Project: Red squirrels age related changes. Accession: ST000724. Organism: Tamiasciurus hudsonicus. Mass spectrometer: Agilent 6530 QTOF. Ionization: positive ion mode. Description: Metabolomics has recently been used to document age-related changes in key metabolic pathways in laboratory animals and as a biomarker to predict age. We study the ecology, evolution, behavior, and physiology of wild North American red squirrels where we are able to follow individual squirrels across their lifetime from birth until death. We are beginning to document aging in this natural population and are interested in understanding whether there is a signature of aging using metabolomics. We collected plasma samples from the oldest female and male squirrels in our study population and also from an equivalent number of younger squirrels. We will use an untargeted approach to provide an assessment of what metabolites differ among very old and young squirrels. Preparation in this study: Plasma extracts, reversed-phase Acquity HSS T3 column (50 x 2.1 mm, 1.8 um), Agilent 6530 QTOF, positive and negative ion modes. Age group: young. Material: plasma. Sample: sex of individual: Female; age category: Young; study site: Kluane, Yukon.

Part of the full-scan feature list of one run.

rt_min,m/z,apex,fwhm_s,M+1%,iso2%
22.52,377.267,1.1e5,3,24,-
22.52,274.655,4.1e4,4,29,-
22.52,529.329,2.0e4,3,58,-
22.53,355.284,2.8e4,3,24,-
22.55,482.361,9.2e4,3,28,-
22.55,504.343,4.2e4,4,29,-
22.56,548.372,3.2e5,3,31,6
22.56,570.354,2.0e5,3,30,-
22.56,293.663,2.3e4,3,34,-
22.58,279.232,1.2e5,3,19,3
22.58,335.152,4.0e4,3,21,38
22.58,317.180,3.6e4,3,19,-
22.60,420.775,2.6e4,3,54,-
22.60,524.373,1.3e6,4,30,6
22.60,543.343,3.3e4,3,64,-
22.61,281.663,5.2e4,4,28,-
22.62,482.328,4.4e4,3,26,5
22.62,536.371,2.5e4,6,30,15
22.65,508.378,2.5e5,3,29,6
22.65,530.360,1.3e5,3,32,8
22.65,125.986,3.9e4,13,-,-
22.65,143.959,2.6e4,14,-,-
22.65,303.232,2.1e4,4,-,-
22.65,269.227,6.2e4,3,21,-
22.65,282.279,2.5e4,3,23,-
22.65,184.985,2.2e4,14,-,-
22.65,353.267,2.1e4,2,-,-
22.66,441.300,4.5e4,2,30,-
22.68,805.023,2.5e4,5,89,-
22.70,524.372,2.6e6,5,31,6
22.72,482.324,9.1e4,5,26,5
22.72,552.331,2.2e4,5,-,-
22.73,543.343,5.0e4,4,59,-
22.75,305.247,5.0e4,3,21,-
22.75,875.525,2.4e4,4,85,-
22.75,919.549,2.2e4,4,100,-
22.75,941.563,2.1e4,4,91,-
22.75,546.354,1.8e6,3,31,5
22.75,379.283,2.2e5,3,22,4
22.75,853.513,2.4e4,4,83,-
22.75,897.539,2.4e4,4,92,-
22.75,357.300,2.1e4,3,25,-
22.75,831.499,2.0e4,4,84,-
22.76,572.369,5.9e5,3,31,6
22.76,550.387,3.4e5,3,31,9
22.76,281.248,2.7e4,4,22,-
22.77,411.251,9.4e4,3,25,-
22.77,389.269,2.8e4,2,28,-
22.78,319.195,5.1e4,5,20,-
22.78,599.434,3.2e4,4,-,-
22.79,337.168,6.9e4,5,19,39
22.81,633.460,2.1e4,4,39,-
22.83,466.330,6.4e4,3,30,-
22.83,508.376,2.6e4,3,37,-
22.84,184.985,3.0e4,5,7,41
22.85,538.388,2.1e5,3,28,6
22.85,560.370,1.7e5,5,30,6
22.85,125.986,4.5e4,6,-,-
22.85,143.959,3.5e4,6,-,-
22.85,84.960,2.0e4,10,-,-
22.88,510.392,1.8e5,3,29,6
22.88,395.221,7.8e4,5,21,39
22.88,469.338,6.3e4,2,24,-
22.88,295.195,3.2e4,4,18,-
22.88,336.221,3.0e4,4,-,-
22.89,532.374,4.9e5,3,28,5
22.89,468.345,1.0e5,3,-,-
22.89,490.328,3.7e4,2,-,-
22.90,331.263,2.7e4,3,24,-
22.91,585.380,4.7e4,6,38,15
22.93,143.959,3.2e4,4,-,-
22.95,583.365,9.1e4,4,33,-
22.95,380.211,8.7e4,6,22,39
22.96,546.356,8.0e4,4,29,-
22.96,321.211,7.3e4,4,20,-
22.96,603.464,5.4e4,4,40,13
22.96,364.208,4.5e4,4,-,-
22.96,310.311,3.4e4,3,-,-
22.96,617.475,3.0e4,4,43,21
22.96,332.292,2.9e4,3,25,-
22.96,283.263,2.8e4,4,20,-
22.96,327.227,2.7e4,3,23,-
22.96,615.457,2.4e4,4,41,-
22.96,362.236,2.0e4,5,-,-
22.97,381.297,7.6e4,3,27,11
22.97,365.302,5.8e4,2,23,-
22.98,574.386,7.5e5,3,32,5
22.98,552.404,3.2e5,3,31,6
23.01,293.248,4.0e5,3,20,-
23.01,315.230,9.0e4,4,19,3
23.01,261.222,2.6e4,3,22,-
23.02,166.101,3.2e4,3,24,-
23.10,125.986,6.1e4,11,-,-
23.10,143.959,4.8e4,11,-,-
23.10,184.985,3.9e4,11,7,41
23.11,84.960,2.9e4,10,-,-
23.13,365.246,5.2e5,3,24,3
23.13,343.264,2.0e5,3,24,4
23.13,360.290,1.0e5,3,27,-
23.13,191.109,2.8e4,3,28,-
23.14,413.267,2.2e5,3,25,4
23.14,391.285,3.2e4,3,26,-
23.15,783.576,2.1e4,3,55,20
23.15,763.607,2.4e4,3,-,-
23.16,393.299,6.9e5,3,24,4
23.16,371.317,7.5e4,3,24,-
23.17,319.264,1.3e6,3,22,3
23.17,341.246,3.1e5,3,22,-
23.17,287.237,1.0e5,3,19,-
23.17,338.238,8.2e4,3,48,-
23.17,179.109,6.4e4,4,24,-
23.17,336.290,5.6e4,3,24,-
23.20,445.330,5.3e4,3,28,6
23.20,326.237,3.3e4,2,47,-
23.20,317.245,2.5e4,5,24,-
23.20,187.622,2.0e4,3,24,-
23.21,295.264,3.0e5,3,20,3
23.21,167.109,6.6e4,3,22,-
23.21,314.237,5.2e4,3,45,-
23.21,263.237,4.9e4,3,20,-
23.21,317.247,2.5e4,3,24,-
23.24,423.253,6.5e4,4,27,42
23.24,323.226,3.3e4,4,20,-
23.24,407.252,2.4e4,4,32,-
23.25,364.253,2.4e4,4,-,-
23.30,360.325,1.8e5,3,23,-
23.30,338.343,1.1e5,3,25,3
23.31,580.435,8.5e4,4,33,8
23.31,602.417,5.6e4,3,39,10
23.31,408.243,2.2e4,3,27,44
23.35,345.280,1.2e5,3,26,-
23.35,362.306,5.3e4,2,25,-
23.35,367.262,3.2e5,3,24,4
23.35,192.117,2.1e4,3,25,-
23.36,343.261,3.5e4,3,24,-
23.37,321.279,9.9e4,3,22,-
23.37,180.117,2.4e4,4,27,-
23.40,175.622,5.6e4,4,22,-
23.49,441.299,3.9e4,9,30,6
23.50,297.279,1.2e5,3,20,3
23.50,168.117,4.3e4,4,22,-
23.50,188.630,3.8e4,4,24,-
23.50,316.253,3.6e4,3,40,-
23.60,145.954,2.2e4,31,-,-
23.60,184.986,4.5e4,31,-,-
23.60,84.960,3.5e4,40,-,-
23.61,125.986,7.7e4,31,-,-
23.61,143.959,5.4e4,31,-,-
23.61,168.982,3.6e4,70,-,-
23.61,485.362,2.3e4,3,31,7
23.67,675.544,5.2e4,5,41,11
23.67,697.527,3.2e4,4,41,12
23.70,630.450,3.9e4,4,35,8
23.71,608.467,5.3e4,4,36,8
23.76,701.561,1.7e5,4,42,10
23.76,723.543,1.2e5,4,44,10
23.76,370.258,3.3e4,4,47,-
23.80,796.543,2.1e4,3,-,-
23.80,721.586,2.1e4,3,51,-
23.83,901.726,3.1e4,8,63,22
23.86,689.561,1.8e5,5,42,10
23.86,711.542,1.2e5,3,41,9
23.86,364.257,2.7e4,4,44,-
23.90,469.364,4.4e4,2,33,6
23.90,429.374,3.1e4,3,36,6
23.90,189.638,2.7e4,4,23,-
23.91,754.539,6.3e4,4,48,16
23.92,569.386,6.5e5,3,34,10
23.92,547.404,1.5e5,3,32,11
23.92,564.430,8.7e4,3,33,-
23.94,553.391,1.0e6,4,34,11
23.94,531.409,4.6e5,4,32,10
23.94,804.552,1.3e5,6,49,14
23.94,604.497,2.3e4,4,40,-
23.95,730.538,8.8e4,3,45,13
23.95,576.465,2.1e4,5,38,-
23.95,285.181,2.4e4,4,36,-
23.96,742.539,2.2e4,4,45,-
23.99,780.555,5.2e5,5,48,13
23.99,802.537,2.6e5,5,49,-
24.00,409.754,5.1e4,5,53,-
24.07,371.265,6.9e4,6,12,3
24.08,725.559,2.3e5,6,44,-
24.09,703.577,1.3e6,5,46,11
24.10,722.546,3.4e4,4,82,-
24.10,727.563,2.4e4,6,-,-
24.11,371.766,2.9e4,6,-,-
24.12,830.568,7.8e4,5,54,17
24.12,852.552,3.1e4,3,56,20
24.14,790.536,2.7e4,3,49,-
24.15,768.554,6.8e4,3,50,14
24.15,828.553,2.1e5,4,52,-
24.15,422.762,4.4e4,3,50,-
24.16,806.572,7.1e5,4,51,15
24.18,744.556,8.1e4,4,44,12
24.21,756.555,7.9e5,5,48,12
24.24,778.537,1.3e5,7,47,-
24.25,729.590,6.5e4,4,45,12
24.25,397.754,2.8e4,7,49,-
24.28,125.986,4.5e4,6,-,-
24.28,143.959,3.5e4,6,-,-
24.28,184.985,2.8e4,6,8,40
24.28,168.982,2.2e4,6,19,5
24.29,732.554,4.0e4,4,46,12
24.30,804.553,1.8e5,10,49,-
24.30,410.762,4.0e4,7,46,-
24.30,705.591,7.3e4,4,44,11
24.30,770.570,2.7e4,6,49,16
24.34,806.571,8.0e5,4,52,-
24.35,828.553,1.7e5,4,50,18
24.35,422.762,2.9e4,5,52,-
24.35,717.592,3.3e4,3,44,14
24.35,764.524,2.2e4,3,50,-
24.36,808.581,1.4e5,5,37,10
24.36,832.586,6.7e4,4,54,18
24.39,782.572,1.4e6,4,51,14
24.49,758.570,1.4e6,6,48,13
24.50,780.552,1.6e5,4,45,-
24.50,770.569,2.8e4,3,48,17
24.50,398.762,2.3e4,3,46,-
24.50,804.550,2.0e4,4,63,-
24.51,832.580,2.9e4,6,48,17
24.51,792.584,2.4e4,4,48,19
24.54,808.586,1.0e6,4,54,15
24.54,830.568,1.3e5,4,50,-
24.56,766.540,2.1e4,4,50,-
24.60,784.587,1.4e6,11,51,14
24.62,742.545,2.6e4,4,48,15
24.63,806.569,1.8e5,7,49,-
24.64,411.770,2.9e4,5,50,-
24.65,125.986,2.6e4,4,4,-
24.65,820.585,2.3e4,5,53,-
24.65,731.607,1.4e5,4,43,11
24.69,808.587,8.0e5,4,53,-
24.69,830.568,6.7e4,5,51,-
24.70,766.575,1.1e5,4,48,-
24.70,369.353,1.1e5,5,29,4
24.71,834.603,1.6e5,5,52,16
24.71,768.590,6.4e4,4,44,13
24.73,796.588,4.9e5,4,50,14
24.74,734.572,1.2e5,4,43,11
24.74,818.570,4.9e4,5,52,-
24.74,792.589,3.0e4,4,54,-
24.76,810.602,2.5e5,9,50,15
24.77,794.569,8.3e4,4,47,-
24.77,832.582,4.9e4,7,50,-
24.77,125.986,2.9e4,8,-,-
24.78,772.587,4.4e5,4,46,14
24.81,784.587,9.6e5,5,51,14
24.81,411.769,2.6e4,6,49,-
24.84,768.591,1.2e5,4,48,12
24.85,757.621,2.7e4,4,-,-
24.88,744.590,3.4e4,6,47,14
24.90,760.587,1.5e6,6,48,13
24.93,782.569,2.2e5,7,46,-
24.93,399.770,3.7e4,7,46,-
24.97,816.587,8.1e4,5,51,-
24.98,794.608,4.0e5,4,51,14
24.98,857.585,5.9e4,5,33,7
24.99,834.602,5.0e5,5,52,17
24.99,856.584,1.1e5,5,52,18
24.99,436.778,2.0e4,5,52,-
25.01,792.575,3.9e4,4,53,-
25.01,125.986,3.0e4,7,-,-
25.01,798.600,2.0e4,9,49,24
25.02,808.583,7.4e4,3,52,-
25.02,770.606,7.4e4,4,48,15
25.03,786.602,4.6e5,4,49,13
25.03,832.583,9.6e4,3,51,-
25.05,810.602,1.1e6,5,53,15
25.18,786.603,1.4e6,7,50,14
25.19,744.557,2.8e4,4,48,13
25.21,808.584,1.9e5,9,49,-
25.22,832.583,4.2e4,10,56,-
25.22,412.778,3.5e4,10,50,-
25.24,836.616,1.1e5,5,51,27
25.24,858.598,2.8e4,5,56,-
25.29,774.602,1.4e5,5,47,12
25.30,796.594,5.2e4,7,49,-
25.33,820.620,3.8e4,5,59,-
25.34,770.606,4.6e4,5,47,15
25.35,818.602,2.7e4,7,57,-
25.35,792.588,2.1e4,5,56,-
25.37,824.616,4.7e4,5,51,-
25.37,776.564,2.6e4,4,49,25
25.37,846.598,2.2e4,5,-,-
25.39,768.590,4.0e4,4,46,-
25.40,746.607,1.1e5,5,44,12
25.42,759.638,6.3e4,5,51,-
25.45,836.618,3.8e5,6,53,16
25.45,858.600,9.8e4,6,52,16
25.46,794.603,5.9e4,5,49,-
25.49,812.618,5.4e5,9,52,14
25.50,834.600,1.5e5,11,49,-
25.50,425.785,2.9e4,11,55,-
25.51,752.560,5.2e4,5,47,14
25.52,824.617,8.3e4,6,52,15
25.53,846.598,3.0e4,6,56,-
25.54,762.601,5.1e4,5,47,13
25.54,820.621,4.3e4,5,54,-
25.55,784.583,2.3e4,6,46,-
25.56,778.575,4.9e4,5,49,18
25.59,800.614,1.5e5,5,50,15
25.59,822.605,7.7e4,5,50,-
25.66,818.604,1.4e5,4,53,-
25.66,417.787,2.6e4,4,53,-
25.66,796.623,3.2e5,5,52,15
25.68,776.558,2.2e4,5,48,-
25.70,754.575,7.4e4,5,47,13
25.73,788.617,1.0e6,7,51,14
25.74,772.622,1.1e5,6,48,13
25.75,810.599,2.5e5,10,49,-
25.76,838.631,5.2e4,7,53,17
25.77,413.785,4.6e4,10,53,-
25.78,730.574,2.4e4,5,49,13
25.87,820.620,2.1e4,7,52,-
25.95,615.498,4.5e4,5,42,10
25.99,814.633,1.3e5,13,49,15
25.99,836.615,1.1e5,14,52,-
26.02,838.631,7.4e4,7,49,13
26.02,860.614,5.3e4,6,52,16
26.09,665.512,2.3e4,7,49,13
26.11,844.620,2.4e4,6,56,20
26.11,822.636,2.9e4,7,51,38
26.21,636.558,2.4e4,5,42,13
26.21,641.514,3.5e5,6,41,9
26.40,669.560,8.7e4,105,49,14
26.41,898.701,3.2e4,32,-,-
26.43,897.699,5.2e4,32,-,-
26.47,774.638,2.6e4,8,50,16
26.50,787.670,3.4e4,7,53,17
26.63,691.530,3.3e4,7,48,14
26.63,813.685,2.7e4,8,55,17
26.68,899.710,2.7e4,60,-,-
26.78,617.514,6.9e4,6,40,10
26.86,901.727,5.4e4,61,60,-
27.10,643.529,1.7e5,7,42,10
27.13,667.533,2.0e4,7,44,-
27.71,881.758,7.2e4,105,-,-
27.82,882.761,4.4e4,106,-,-
28.57,903.743,8.1e4,70,-,-
28.61,904.749,5.0e4,69,37,-
